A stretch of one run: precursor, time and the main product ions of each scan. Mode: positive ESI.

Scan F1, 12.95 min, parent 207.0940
124.0878:100|83.0598:67|148.0849:63|148.0957:31|83.0696:20|98.9544:11|152.0683:10|124.9933:7|
165.1184:7|149.0689:6|107.0578:6|134.0640:6|79.0518:5|136.0858:5|152.0636:5|93.0334:5|
98.9633:5|108.0857:5|165.1093:5|84.9459:5|84.0388:4|148.8176:4

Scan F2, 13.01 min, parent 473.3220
362.1704:100|200.9243:96|321.1205:96|189.0258:85|291.1077:85|67.0505:81|305.1505:81|433.2984:81|
191.1073:77|303.1678:77|306.1299:77|456.3349:73|196.1689:69|359.1575:69

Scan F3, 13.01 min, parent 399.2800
137.0614:100|207.0108:88|173.0213:86|265.0454:74|171.0003:65|304.8742:55|139.0618:51|193.0786:49|
103.0592:41|181.9846:41|197.0132:39|359.2106:39|240.9570:37|339.1347:37|355.1517:37

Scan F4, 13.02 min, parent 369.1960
105.0750:100|95.0106:88|367.1996:69|193.0900:67|265.1405:63|177.1252:61|137.0570:57|270.9564:57|
337.1907:55|136.0430:53|151.0715:51|265.1023:51|328.1406:51|167.0613:49|237.1142:49|335.2232:49|
95.0851:43|123.0441:41|193.1548:41|207.1013:41|235.1659:41|277.1718:41|295.1519:41|228.1724:39|
235.1289:39|351.1826:39|221.1489:37|282.1677:37

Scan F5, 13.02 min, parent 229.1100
148.0903:100|144.0930:11|131.0641:9|201.1014:6|184.1155:5|170.1003:4|201.1390:4|158.0989:4|
212.0656:4|147.0928:4|66.0332:4|80.0559:3|107.0488:3|202.1339:3

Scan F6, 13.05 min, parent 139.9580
100.0754:100|80.9749:28|57.9368:11|69.0348:8|98.9904:6|115.0533:5|98.9788:5|98.9621:5|
106.0702:5|82.0593:4|98.9835:3

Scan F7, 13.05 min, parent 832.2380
355.0703:100|281.0536:23|356.0760:16|221.0876:15|429.0948:14|267.0115:11|416.0375:10|832.2281:10|
415.0509:8|504.1027:8|415.0316:7|400.9857:6|430.0944:6|577.1411:6|430.1093:5|503.1242:5|
221.0707:5|504.1298:5|401.0037:4|578.1242:4|147.0628:4|359.1141:4|672.4316:4|208.0500:3|
266.9958:3|427.7441:3|550.0064:3|337.1817:3|503.0991:3|775.5623:3|293.0197:3|147.0693:3|
274.9083:3|296.1036:3|430.0749:3|578.1000:3

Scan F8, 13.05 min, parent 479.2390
318.1625:100|156.0540:35|367.1433:29|367.1544:12|319.1597:12|439.2204:12|161.0592:9|317.1470:8|
205.0394:8|200.1466:7|368.1414:7|408.1939:7|432.2865:7|367.1256:6|361.2674:6|439.3257:6|
157.0652:6|205.0293:6|206.0286:6|255.0199:6|320.1740:5|333.1180:5|385.1322:5

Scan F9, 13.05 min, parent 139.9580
100.0768:100|80.9746:38|82.0669:10|62.9630:6|98.9858:6|98.0629:5|58.0299:5|98.9902:5|
125.0826:4|58.0661:4|57.9350:4|69.0358:4|98.9549:4|115.0537:4|82.0624:4

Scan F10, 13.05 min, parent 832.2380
355.0706:100|221.0860:37|281.0508:35|356.0745:25|415.0387:18|207.0387:12|341.0328:12|282.0490:12|
369.1219:11|222.0849:11|504.0942:10|429.0851:10|357.0693:7|341.0157:7|577.1183:6|805.7926:5|
326.9697:5|577.1454:5|147.0699:5|663.4879:5|337.1964:4|504.0717:4|578.1131:4|252.9066:4|
815.2168:4|184.8011:4|265.2948:4|455.2583:4|354.8538:4|535.3430:4|282.0581:3|297.3302:3|
429.0974:3|430.0689:3|519.1428:3|477.7997:3

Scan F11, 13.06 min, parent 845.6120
845.6156:100|406.2553:8|350.2706:5|643.6229:5|416.2733:4|135.0717:4|328.9637:4|691.0417:4|
595.4277:4|333.2338:3|312.3345:3|215.1655:3|661.8091:3

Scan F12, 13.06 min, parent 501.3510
295.1813:100|501.3442:73|295.1685:54|137.1007:34|295.1989:27|329.1263:27|277.1691:25|179.0459:22|
316.3124:22|443.2322:19|461.3365:18|335.7978:18|359.2126:18|378.9458:15|277.1541:15|344.1928:15|
415.3088:15|193.0786:14|413.4090:14

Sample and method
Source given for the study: cover crops
Study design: Root exudates of about 19 cover crop species were profiled by untapped LC-MS/MS in data-dependent acquisition mode. Each species has about three replicates, alongside pooled QC and blank samples. The design supports comparing exudate profiles between species.
Preparation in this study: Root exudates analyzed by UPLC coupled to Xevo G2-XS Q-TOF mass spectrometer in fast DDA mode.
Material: root exudate
Study: CoverCrop RootExudates LCMS/MS DDA
Keywords: cover crops
